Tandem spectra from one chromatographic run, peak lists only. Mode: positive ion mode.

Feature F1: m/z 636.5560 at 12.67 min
116.090 (I=15)
175.039 (I=4)
226.959 (I=2)
354.303 (I=100)
354.883 (I=11)
372.368 (I=8)
380.244 (I=3)
430.840 (I=2)
432.831 (I=2)

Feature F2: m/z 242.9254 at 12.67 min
94.956 (I=28)
106.986 (I=100)
121.050 (I=22)
155.975 (I=34)
174.889 (I=21)
177.876 (I=63)
200.950 (I=41)
207.237 (I=24)
224.936 (I=24)
226.064 (I=22)

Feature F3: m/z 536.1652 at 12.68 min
148.967 (I=14)
166.942 (I=5)
222.906 (I=8)
281.062 (I=50)
299.031 (I=100)
345.004 (I=11)
359.158 (I=7)
415.077 (I=26)
503.082 (I=20)
519.140 (I=11)

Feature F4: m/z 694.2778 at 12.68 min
159.014 (I=13)
223.016 (I=16)
282.879 (I=12)
291.110 (I=20)
298.995 (I=13)
340.938 (I=27)
423.092 (I=100)
423.501 (I=12)
439.155 (I=59)
496.982 (I=22)

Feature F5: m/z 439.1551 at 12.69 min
73.021 (I=100)
74.908 (I=27)
81.061 (I=49)
141.050 (I=38)
252.907 (I=13)
267.007 (I=59)
268.909 (I=22)
280.939 (I=13)
284.959 (I=25)
341.094 (I=14)

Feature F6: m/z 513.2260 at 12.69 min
73.090 (I=100)
74.954 (I=19)
148.953 (I=36)
224.977 (I=22)
324.868 (I=17)
326.984 (I=26)
340.908 (I=24)
341.362 (I=50)
343.046 (I=21)
359.285 (I=14)

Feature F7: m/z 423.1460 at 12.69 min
73.031 (I=100)
74.892 (I=21)
81.083 (I=82)
82.874 (I=9)
140.996 (I=50)
219.110 (I=15)
252.884 (I=33)
266.894 (I=36)
285.046 (I=21)
287.171 (I=18)

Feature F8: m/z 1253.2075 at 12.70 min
460.980 (I=21)
668.976 (I=22)
729.049 (I=24)
745.118 (I=21)
863.909 (I=23)
865.011 (I=26)
938.802 (I=26)
953.043 (I=56)
966.017 (I=31)
1041.135 (I=100)

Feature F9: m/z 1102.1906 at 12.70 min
149.009 (I=26)
221.011 (I=54)
669.949 (I=60)
729.850 (I=43)
802.990 (I=31)
804.018 (I=100)
891.932 (I=86)
892.309 (I=36)
906.065 (I=36)
980.104 (I=73)

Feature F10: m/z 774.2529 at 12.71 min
223.119 (I=9)
281.047 (I=8)
284.988 (I=25)
299.046 (I=12)
341.034 (I=15)
355.092 (I=100)
359.001 (I=26)
371.099 (I=49)
429.093 (I=25)
445.108 (I=19)

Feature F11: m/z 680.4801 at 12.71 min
439.267 (I=4)
495.262 (I=33)
495.752 (I=3)
496.244 (I=4)
551.341 (I=47)
552.132 (I=4)
607.401 (I=42)
663.523 (I=100)
664.458 (I=3)
672.889 (I=3)

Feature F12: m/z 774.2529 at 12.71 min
266.985 (I=28)
341.008 (I=52)
355.036 (I=73)
369.128 (I=17)
371.059 (I=100)
429.090 (I=51)
445.136 (I=67)
519.191 (I=17)
604.590 (I=60)
605.620 (I=19)

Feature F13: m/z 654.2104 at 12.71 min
223.012 (I=25)
281.011 (I=17)
284.904 (I=5)
297.052 (I=19)
299.015 (I=29)
340.955 (I=2)
354.198 (I=4)
355.103 (I=100)
355.770 (I=5)

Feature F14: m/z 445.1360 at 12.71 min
73.037 (I=100)
147.115 (I=22)
148.977 (I=23)
207.114 (I=7)
224.982 (I=12)
324.811 (I=15)
325.127 (I=17)
340.981 (I=30)
341.392 (I=4)
358.906 (I=10)

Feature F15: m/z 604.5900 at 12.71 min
79.061 (I=16)
81.011 (I=100)
85.037 (I=12)
93.045 (I=12)
95.071 (I=91)
97.089 (I=28)
109.149 (I=60)
111.141 (I=16)
123.118 (I=38)
133.067 (I=26)

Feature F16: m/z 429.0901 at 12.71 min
72.990 (I=100)
147.018 (I=25)
149.013 (I=83)
150.150 (I=6)
224.992 (I=11)
324.802 (I=21)
325.206 (I=8)
341.018 (I=59)
341.960 (I=9)
358.875 (I=29)

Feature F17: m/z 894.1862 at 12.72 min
222.997 (I=57)
299.138 (I=62)
355.043 (I=100)
371.030 (I=42)
401.119 (I=38)
414.936 (I=55)
419.015 (I=61)
460.894 (I=41)
475.144 (I=47)
489.023 (I=32)

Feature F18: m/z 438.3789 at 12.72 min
83.011 (I=6)
89.123 (I=22)
133.099 (I=27)
142.176 (I=5)
183.016 (I=3)
195.171 (I=4)
228.158 (I=4)
239.088 (I=100)
361.185 (I=5)
421.400 (I=27)

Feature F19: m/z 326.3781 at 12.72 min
183.132 (I=42)
184.084 (I=12)
186.164 (I=100)
187.176 (I=8)
214.976 (I=9)
242.901 (I=7)
250.927 (I=13)
280.067 (I=33)
291.122 (I=6)
309.250 (I=40)

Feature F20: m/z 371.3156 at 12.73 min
71.105 (I=22)
89.123 (I=8)
100.990 (I=31)
111.030 (I=57)
129.045 (I=100)
147.069 (I=39)
259.005 (I=4)
284.927 (I=15)
354.106 (I=6)
355.101 (I=8)

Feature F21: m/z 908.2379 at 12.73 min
149.059 (I=49)
221.104 (I=51)
223.031 (I=100)
281.008 (I=66)
297.224 (I=45)
298.882 (I=42)
299.201 (I=57)
300.271 (I=54)
461.717 (I=54)
550.087 (I=54)

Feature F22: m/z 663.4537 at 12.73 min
439.136 (I=13)
495.331 (I=96)
550.153 (I=7)
551.033 (I=17)
551.462 (I=100)
553.014 (I=5)
607.033 (I=6)
607.523 (I=79)
608.129 (I=10)
663.460 (I=81)

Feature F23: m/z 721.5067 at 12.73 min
212.925 (I=72)
227.008 (I=73)
238.796 (I=100)
294.199 (I=62)
296.845 (I=54)
312.028 (I=52)
387.938 (I=61)
428.856 (I=54)
507.474 (I=64)
606.322 (I=85)

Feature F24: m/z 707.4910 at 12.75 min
104.973 (I=11)
174.979 (I=13)
495.185 (I=26)
501.006 (I=24)
551.086 (I=19)
592.237 (I=14)
607.525 (I=100)
639.401 (I=23)
663.386 (I=59)
664.667 (I=9)

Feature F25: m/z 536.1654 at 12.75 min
149.020 (I=16)
167.164 (I=8)
221.047 (I=11)
281.031 (I=74)
298.255 (I=7)
298.972 (I=100)
344.904 (I=8)
414.983 (I=20)
503.101 (I=34)
519.077 (I=17)

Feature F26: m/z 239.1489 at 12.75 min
89.018 (I=100)
95.011 (I=7)
107.042 (I=11)
118.040 (I=8)
119.083 (I=18)
132.985 (I=78)
177.204 (I=12)
195.083 (I=7)
197.087 (I=13)
221.114 (I=7)

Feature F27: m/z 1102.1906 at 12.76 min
149.022 (I=77)
596.086 (I=60)
669.969 (I=46)
715.767 (I=51)
729.896 (I=63)
804.019 (I=65)
818.055 (I=58)
891.784 (I=44)
892.171 (I=70)
980.118 (I=100)

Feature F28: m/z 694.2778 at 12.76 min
223.003 (I=31)
284.984 (I=50)
291.128 (I=49)
299.066 (I=37)
355.010 (I=100)
355.332 (I=38)
371.076 (I=100)
423.076 (I=42)
439.075 (I=35)
497.168 (I=39)

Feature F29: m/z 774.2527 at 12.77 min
223.048 (I=13)
281.053 (I=15)
285.005 (I=22)
299.006 (I=22)
341.003 (I=17)
355.048 (I=100)
358.907 (I=26)
371.134 (I=48)
429.121 (I=31)
445.116 (I=17)

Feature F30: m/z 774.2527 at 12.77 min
267.002 (I=31)
281.099 (I=38)
324.984 (I=15)
341.055 (I=65)
355.058 (I=86)
371.112 (I=100)
429.074 (I=67)
445.156 (I=99)
519.165 (I=20)
604.599 (I=19)

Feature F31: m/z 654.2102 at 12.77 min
91.014 (I=2)
223.065 (I=18)
225.073 (I=2)
281.126 (I=15)
285.046 (I=4)
297.111 (I=21)
298.965 (I=31)
355.090 (I=100)
355.976 (I=3)
373.021 (I=4)

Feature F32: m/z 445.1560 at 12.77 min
72.988 (I=100)
90.989 (I=7)
147.125 (I=15)
149.085 (I=36)
207.077 (I=11)
209.066 (I=3)
225.036 (I=12)
325.009 (I=24)
340.963 (I=46)
359.005 (I=14)

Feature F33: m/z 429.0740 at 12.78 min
72.990 (I=100)
91.082 (I=6)
147.094 (I=36)
149.010 (I=55)
207.065 (I=6)
225.002 (I=4)
325.021 (I=32)
341.030 (I=67)
341.868 (I=2)
359.079 (I=9)

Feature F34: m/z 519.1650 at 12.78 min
72.955 (I=34)
147.085 (I=18)
148.983 (I=39)
221.068 (I=14)
264.842 (I=5)
281.051 (I=100)
282.008 (I=10)
299.035 (I=27)
326.980 (I=16)
341.137 (I=7)

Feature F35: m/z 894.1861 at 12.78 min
223.092 (I=68)
285.049 (I=60)
299.197 (I=69)
355.077 (I=100)
400.897 (I=45)
414.962 (I=57)
418.933 (I=82)
474.939 (I=53)
489.148 (I=53)
563.029 (I=54)

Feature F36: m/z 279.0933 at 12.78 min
57.056 (I=11)
80.960 (I=11)
91.114 (I=10)
148.980 (I=100)
167.005 (I=14)
195.063 (I=38)
219.084 (I=65)
223.122 (I=96)
233.017 (I=11)
251.103 (I=64)

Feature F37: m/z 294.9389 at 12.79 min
58.995 (I=7)
90.961 (I=100)
99.071 (I=4)
99.990 (I=5)
139.029 (I=5)
158.877 (I=41)
171.056 (I=6)
172.217 (I=5)
233.013 (I=4)
235.072 (I=3)

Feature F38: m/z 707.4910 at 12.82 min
159.013 (I=4)
429.318 (I=6)
495.092 (I=13)
551.274 (I=14)
607.408 (I=11)
639.160 (I=4)
639.658 (I=100)
663.269 (I=6)
663.572 (I=11)
665.270 (I=6)

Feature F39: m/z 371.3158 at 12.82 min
71.018 (I=15)
73.052 (I=11)
101.075 (I=11)
111.067 (I=55)
129.006 (I=100)
147.081 (I=50)
268.164 (I=9)
285.006 (I=8)
354.716 (I=10)
355.131 (I=7)

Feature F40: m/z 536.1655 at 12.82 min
148.947 (I=17)
221.021 (I=19)
280.902 (I=35)
281.243 (I=71)
299.025 (I=100)
414.924 (I=34)
415.318 (I=17)
502.968 (I=17)
503.297 (I=29)
519.125 (I=35)

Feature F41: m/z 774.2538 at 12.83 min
223.075 (I=10)
281.098 (I=17)
285.019 (I=20)
299.036 (I=15)
341.021 (I=19)
355.133 (I=100)
358.921 (I=23)
371.114 (I=46)
429.131 (I=30)
445.122 (I=19)

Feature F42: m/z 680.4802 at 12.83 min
381.308 (I=3)
439.238 (I=6)
495.244 (I=32)
496.337 (I=5)
551.338 (I=61)
607.430 (I=70)
663.109 (I=5)
663.507 (I=100)
664.146 (I=4)
664.597 (I=5)

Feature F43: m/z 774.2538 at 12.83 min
266.980 (I=27)
281.039 (I=39)
324.961 (I=13)
341.056 (I=60)
355.162 (I=84)
371.167 (I=100)
429.119 (I=64)
445.111 (I=92)
503.137 (I=13)
519.128 (I=18)

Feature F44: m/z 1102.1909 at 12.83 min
149.071 (I=26)
221.066 (I=19)
400.880 (I=25)
534.924 (I=20)
669.093 (I=37)
729.044 (I=44)
802.998 (I=100)
817.026 (I=32)
891.209 (I=32)
979.201 (I=43)

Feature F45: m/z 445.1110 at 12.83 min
73.007 (I=100)
91.085 (I=8)
147.066 (I=31)
149.100 (I=49)
206.997 (I=10)
225.130 (I=19)
325.034 (I=37)
341.027 (I=53)
358.863 (I=10)
359.204 (I=5)

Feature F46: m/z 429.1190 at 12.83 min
72.980 (I=100)
147.020 (I=25)
148.989 (I=49)
224.984 (I=8)
324.982 (I=35)
325.867 (I=7)
341.009 (I=55)
342.097 (I=6)
358.673 (I=5)
359.158 (I=8)

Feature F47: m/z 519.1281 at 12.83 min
72.964 (I=22)
147.110 (I=16)
149.042 (I=28)
221.130 (I=15)
224.912 (I=12)
281.145 (I=100)
282.118 (I=10)
299.022 (I=36)
326.958 (I=36)
345.088 (I=12)

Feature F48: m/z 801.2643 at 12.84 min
184.121 (I=100)
185.049 (I=23)
248.969 (I=5)
297.838 (I=7)
320.124 (I=5)
368.021 (I=5)
444.960 (I=8)
488.361 (I=14)
685.401 (I=8)
767.835 (I=10)

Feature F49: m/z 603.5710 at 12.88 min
80.980 (I=73)
83.114 (I=35)
85.056 (I=22)
93.104 (I=24)
95.116 (I=100)
109.143 (I=54)
120.992 (I=34)
135.161 (I=21)
137.052 (I=13)
265.201 (I=19)

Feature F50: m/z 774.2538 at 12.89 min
184.046 (I=14)
281.025 (I=19)
285.024 (I=22)
299.011 (I=20)
341.020 (I=19)
355.104 (I=100)
359.010 (I=22)
371.109 (I=55)
429.128 (I=26)
445.144 (I=20)

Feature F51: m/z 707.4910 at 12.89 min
284.310 (I=11)
551.148 (I=10)
551.454 (I=15)
607.499 (I=9)
628.879 (I=7)
639.470 (I=100)
639.958 (I=14)
663.411 (I=23)
663.719 (I=13)
664.464 (I=14)

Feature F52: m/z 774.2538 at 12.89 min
266.992 (I=29)
281.066 (I=44)
297.068 (I=14)
325.013 (I=13)
341.068 (I=62)
355.074 (I=85)
371.069 (I=100)
429.120 (I=60)
445.116 (I=91)
519.177 (I=18)

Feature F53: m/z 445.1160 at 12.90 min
73.034 (I=100)
147.105 (I=18)
149.028 (I=33)
207.036 (I=8)
223.071 (I=6)
224.968 (I=16)
280.967 (I=5)
325.021 (I=23)
341.056 (I=36)
359.041 (I=14)

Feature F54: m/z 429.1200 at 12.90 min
73.062 (I=100)
91.041 (I=7)
147.065 (I=27)
149.031 (I=49)
225.017 (I=7)
324.888 (I=11)
325.215 (I=18)
326.027 (I=8)
341.011 (I=41)
359.098 (I=16)

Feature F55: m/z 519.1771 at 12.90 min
72.991 (I=43)
146.980 (I=34)
149.024 (I=56)
221.002 (I=14)
223.123 (I=9)
281.006 (I=100)
299.061 (I=53)
325.003 (I=11)
327.000 (I=50)
340.978 (I=8)

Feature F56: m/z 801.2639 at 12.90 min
139.100 (I=10)
184.033 (I=100)
185.105 (I=14)
242.949 (I=15)
391.121 (I=7)
430.932 (I=6)
471.959 (I=11)
618.734 (I=9)
653.545 (I=15)
692.469 (I=8)

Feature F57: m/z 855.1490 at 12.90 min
300.243 (I=36)
354.968 (I=100)
356.848 (I=58)
378.679 (I=37)
379.104 (I=65)
419.025 (I=38)
430.139 (I=50)
430.832 (I=58)
446.876 (I=41)
661.040 (I=39)

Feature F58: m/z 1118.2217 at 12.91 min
166.986 (I=31)
221.121 (I=74)
536.080 (I=47)
595.894 (I=47)
684.140 (I=31)
729.927 (I=100)
744.053 (I=34)
818.081 (I=57)
906.101 (I=71)
994.156 (I=51)

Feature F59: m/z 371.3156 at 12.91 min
71.007 (I=10)
101.132 (I=27)
111.046 (I=41)
129.027 (I=100)
147.018 (I=45)
170.892 (I=4)
176.975 (I=4)
275.242 (I=3)
328.809 (I=3)
355.164 (I=4)

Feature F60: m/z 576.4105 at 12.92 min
133.125 (I=19)
177.047 (I=11)
233.295 (I=11)
234.906 (I=16)
276.255 (I=11)
277.226 (I=47)
479.550 (I=11)
546.560 (I=10)
559.374 (I=69)
576.411 (I=100)

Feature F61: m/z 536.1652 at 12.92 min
105.031 (I=12)
223.028 (I=13)
280.820 (I=8)
281.131 (I=53)
299.057 (I=100)
344.966 (I=15)
358.889 (I=9)
415.088 (I=38)
503.070 (I=52)
519.032 (I=18)

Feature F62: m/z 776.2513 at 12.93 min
184.027 (I=46)
299.036 (I=25)
301.047 (I=33)
355.079 (I=100)
357.024 (I=67)
358.894 (I=35)
361.095 (I=21)
371.016 (I=20)
373.097 (I=39)
429.094 (I=28)

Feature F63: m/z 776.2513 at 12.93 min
341.031 (I=53)
355.094 (I=65)
357.037 (I=61)
371.141 (I=61)
373.080 (I=55)
431.025 (I=57)
445.115 (I=66)
446.117 (I=48)
447.135 (I=100)
655.424 (I=68)

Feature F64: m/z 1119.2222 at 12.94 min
149.079 (I=25)
221.101 (I=58)
596.952 (I=28)
670.858 (I=33)
730.988 (I=59)
744.990 (I=26)
818.956 (I=44)
906.104 (I=26)
907.097 (I=100)
995.162 (I=32)

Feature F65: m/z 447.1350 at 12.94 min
72.947 (I=100)
90.925 (I=13)
147.974 (I=14)
148.996 (I=30)
207.797 (I=17)
326.314 (I=12)
327.240 (I=15)
341.116 (I=18)
342.023 (I=43)
343.091 (I=25)

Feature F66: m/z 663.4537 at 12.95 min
383.127 (I=9)
439.182 (I=10)
495.268 (I=97)
495.653 (I=15)
551.317 (I=100)
551.785 (I=12)
552.332 (I=8)
607.145 (I=14)
607.462 (I=88)
663.459 (I=88)

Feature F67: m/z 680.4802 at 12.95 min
439.097 (I=2)
495.336 (I=56)
551.361 (I=52)
607.500 (I=60)
608.442 (I=2)
663.508 (I=100)
664.452 (I=3)

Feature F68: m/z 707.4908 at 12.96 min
430.181 (I=5)
495.359 (I=7)
551.184 (I=7)
551.540 (I=20)
552.230 (I=4)
595.599 (I=5)
607.449 (I=18)
639.545 (I=100)
663.500 (I=11)
663.862 (I=5)

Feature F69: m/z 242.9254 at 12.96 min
62.919 (I=56)
96.927 (I=37)
106.873 (I=100)
135.068 (I=54)
155.820 (I=66)
175.210 (I=49)
177.899 (I=86)
183.921 (I=46)
190.234 (I=35)
226.262 (I=43)

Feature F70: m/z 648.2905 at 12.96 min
223.031 (I=9)
280.966 (I=11)
284.895 (I=17)
298.979 (I=8)
355.003 (I=100)
359.117 (I=11)
371.045 (I=35)
428.727 (I=7)
429.140 (I=11)
445.023 (I=8)

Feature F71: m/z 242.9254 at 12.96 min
106.953 (I=26)
174.905 (I=100)
182.942 (I=24)
186.004 (I=3)
201.121 (I=5)
201.933 (I=10)
215.147 (I=3)
225.239 (I=12)
226.170 (I=15)
238.086 (I=2)

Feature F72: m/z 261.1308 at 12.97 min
98.087 (I=12)
107.047 (I=28)
148.950 (I=20)
151.106 (I=22)
199.243 (I=15)
200.965 (I=100)
242.953 (I=71)
243.265 (I=34)
244.288 (I=24)
251.935 (I=18)

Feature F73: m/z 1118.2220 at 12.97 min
149.006 (I=35)
221.086 (I=59)
534.986 (I=44)
594.850 (I=44)
608.884 (I=44)
728.932 (I=100)
742.965 (I=32)
817.035 (I=80)
905.126 (I=68)
993.100 (I=52)

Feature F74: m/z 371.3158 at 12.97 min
71.035 (I=20)
72.953 (I=10)
88.929 (I=5)
101.060 (I=27)
110.963 (I=40)
129.010 (I=100)
146.923 (I=34)
155.139 (I=8)
157.147 (I=3)
259.183 (I=11)

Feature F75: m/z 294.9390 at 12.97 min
91.011 (I=100)
158.931 (I=77)
171.034 (I=2)
172.129 (I=11)
226.944 (I=6)
235.080 (I=3)
277.193 (I=6)
278.135 (I=6)

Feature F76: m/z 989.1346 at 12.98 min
122.902 (I=43)
225.048 (I=42)
347.220 (I=47)
464.967 (I=73)
626.004 (I=41)
673.884 (I=69)
784.556 (I=44)
841.030 (I=52)
853.494 (I=68)
967.708 (I=100)

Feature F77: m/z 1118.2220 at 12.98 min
147.110 (I=15)
239.095 (I=26)
608.989 (I=17)
683.006 (I=15)
728.923 (I=13)
742.973 (I=17)
816.992 (I=52)
831.043 (I=18)
905.063 (I=100)
993.133 (I=52)

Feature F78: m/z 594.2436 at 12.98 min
221.131 (I=34)
223.071 (I=33)
225.032 (I=36)
276.212 (I=12)
295.100 (I=100)
297.153 (I=10)
355.130 (I=52)
371.130 (I=46)
429.277 (I=12)
576.625 (I=11)

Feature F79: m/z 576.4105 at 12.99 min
89.006 (I=14)
133.083 (I=19)
221.194 (I=15)
233.071 (I=13)
277.313 (I=39)
294.229 (I=13)
303.128 (I=11)
304.785 (I=14)
372.754 (I=13)
559.390 (I=100)

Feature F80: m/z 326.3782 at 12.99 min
183.040 (I=100)
190.772 (I=27)
197.170 (I=33)
215.001 (I=17)
250.992 (I=34)
280.104 (I=60)
281.094 (I=30)
284.181 (I=20)
291.007 (I=22)
309.138 (I=85)

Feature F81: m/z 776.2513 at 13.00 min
104.955 (I=15)
184.189 (I=16)
224.966 (I=20)
299.937 (I=24)
355.034 (I=64)
356.091 (I=42)
357.088 (I=100)
372.981 (I=29)
373.379 (I=24)
431.024 (I=39)

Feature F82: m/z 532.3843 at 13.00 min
89.107 (I=33)
133.102 (I=34)
165.122 (I=15)
209.000 (I=11)
277.231 (I=28)
321.064 (I=15)
403.219 (I=50)
471.806 (I=8)
515.406 (I=100)
515.992 (I=13)

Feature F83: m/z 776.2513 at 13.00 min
343.006 (I=29)
355.013 (I=49)
357.038 (I=56)
371.047 (I=43)
373.054 (I=50)
431.144 (I=36)
445.111 (I=37)
447.066 (I=63)
655.383 (I=100)
759.435 (I=71)

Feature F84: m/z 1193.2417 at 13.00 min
149.023 (I=51)
221.254 (I=42)
225.048 (I=38)
354.982 (I=40)
446.826 (I=32)
462.014 (I=33)
462.894 (I=33)
535.948 (I=49)
804.985 (I=100)
981.220 (I=30)

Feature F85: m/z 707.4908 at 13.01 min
216.983 (I=15)
355.948 (I=20)
495.321 (I=69)
552.230 (I=27)
607.260 (I=27)
607.650 (I=100)
639.082 (I=15)
639.606 (I=91)
662.052 (I=13)
663.479 (I=61)

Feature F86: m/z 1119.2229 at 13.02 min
221.126 (I=39)
238.854 (I=21)
460.909 (I=24)
670.974 (I=26)
730.940 (I=31)
745.046 (I=25)
817.124 (I=21)
817.991 (I=30)
907.062 (I=100)
995.070 (I=28)

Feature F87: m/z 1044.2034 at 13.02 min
148.975 (I=35)
460.836 (I=35)
608.930 (I=37)
669.112 (I=51)
728.884 (I=80)
742.999 (I=100)
816.985 (I=45)
831.061 (I=66)
849.054 (I=52)
905.102 (I=61)

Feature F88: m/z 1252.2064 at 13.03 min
221.074 (I=37)
460.852 (I=37)
461.839 (I=22)
789.031 (I=28)
789.854 (I=25)
849.869 (I=27)
863.977 (I=40)
951.856 (I=28)
1026.152 (I=21)
1040.089 (I=100)

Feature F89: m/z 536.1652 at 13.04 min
103.002 (I=16)
149.050 (I=61)
176.999 (I=16)
281.043 (I=69)
298.694 (I=28)
299.067 (I=100)
299.850 (I=18)
414.955 (I=89)
503.297 (I=17)
519.147 (I=21)

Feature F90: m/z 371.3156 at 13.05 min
73.030 (I=6)
101.118 (I=25)
111.034 (I=39)
129.000 (I=100)
132.975 (I=6)
147.086 (I=56)
195.209 (I=5)
268.329 (I=12)
285.008 (I=9)
355.088 (I=7)

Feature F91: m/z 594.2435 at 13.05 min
86.996 (I=15)
101.953 (I=12)
221.035 (I=43)
223.020 (I=50)
225.003 (I=58)
227.122 (I=14)
295.022 (I=100)
313.339 (I=13)
355.049 (I=25)
371.076 (I=72)

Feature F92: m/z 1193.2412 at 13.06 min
149.027 (I=44)
534.949 (I=65)
594.999 (I=49)
670.788 (I=64)
729.875 (I=41)
730.926 (I=44)
804.896 (I=100)
819.031 (I=70)
875.122 (I=42)
981.043 (I=77)

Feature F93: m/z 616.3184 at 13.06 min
91.052 (I=7)
223.077 (I=13)
284.873 (I=12)
298.936 (I=7)
333.266 (I=8)
355.099 (I=100)
355.754 (I=9)
371.126 (I=60)
477.173 (I=6)
599.648 (I=6)

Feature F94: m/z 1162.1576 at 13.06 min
299.253 (I=23)
789.888 (I=20)
849.991 (I=19)
863.973 (I=28)
878.064 (I=27)
937.834 (I=36)
952.050 (I=32)
1039.011 (I=27)
1040.118 (I=100)
1065.003 (I=21)

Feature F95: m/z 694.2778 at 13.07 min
223.095 (I=24)
285.012 (I=9)
298.891 (I=18)
355.067 (I=100)
359.064 (I=13)
370.721 (I=19)
371.062 (I=23)
429.016 (I=26)
445.072 (I=20)
663.390 (I=12)

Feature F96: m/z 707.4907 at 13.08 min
495.357 (I=50)
496.055 (I=12)
551.014 (I=21)
551.447 (I=100)
607.517 (I=67)
607.999 (I=25)
639.408 (I=34)
662.314 (I=11)
663.442 (I=51)
663.899 (I=17)

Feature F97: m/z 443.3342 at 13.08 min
110.990 (I=24)
129.040 (I=13)
164.962 (I=25)
203.126 (I=49)
233.115 (I=12)
269.027 (I=20)
315.232 (I=100)
315.762 (I=16)
343.283 (I=18)
427.289 (I=80)

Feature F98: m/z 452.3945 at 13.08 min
87.036 (I=7)
89.022 (I=22)
133.067 (I=52)
151.024 (I=8)
195.032 (I=13)
227.192 (I=30)
239.115 (I=100)
301.348 (I=7)
331.257 (I=10)
435.311 (I=24)

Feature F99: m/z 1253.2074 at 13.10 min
461.048 (I=28)
596.936 (I=24)
743.973 (I=23)
863.842 (I=44)
864.721 (I=21)
878.913 (I=23)
951.817 (I=20)
952.734 (I=43)
1041.133 (I=100)
1057.342 (I=20)

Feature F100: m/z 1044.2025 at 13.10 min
149.136 (I=50)
221.002 (I=39)
281.002 (I=36)
460.921 (I=47)
668.882 (I=57)
728.871 (I=41)
743.046 (I=100)
831.158 (I=81)
849.111 (I=53)
905.168 (I=62)

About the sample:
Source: Komagataella phaffii
MS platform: Orbitrap ID-X
Run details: material: yeast cells; method: reverse phase, positive mode, MSn (MS3) on Orbitrap ID-X
Data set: Komagataella phaffii lipids RP IDX
MassIVE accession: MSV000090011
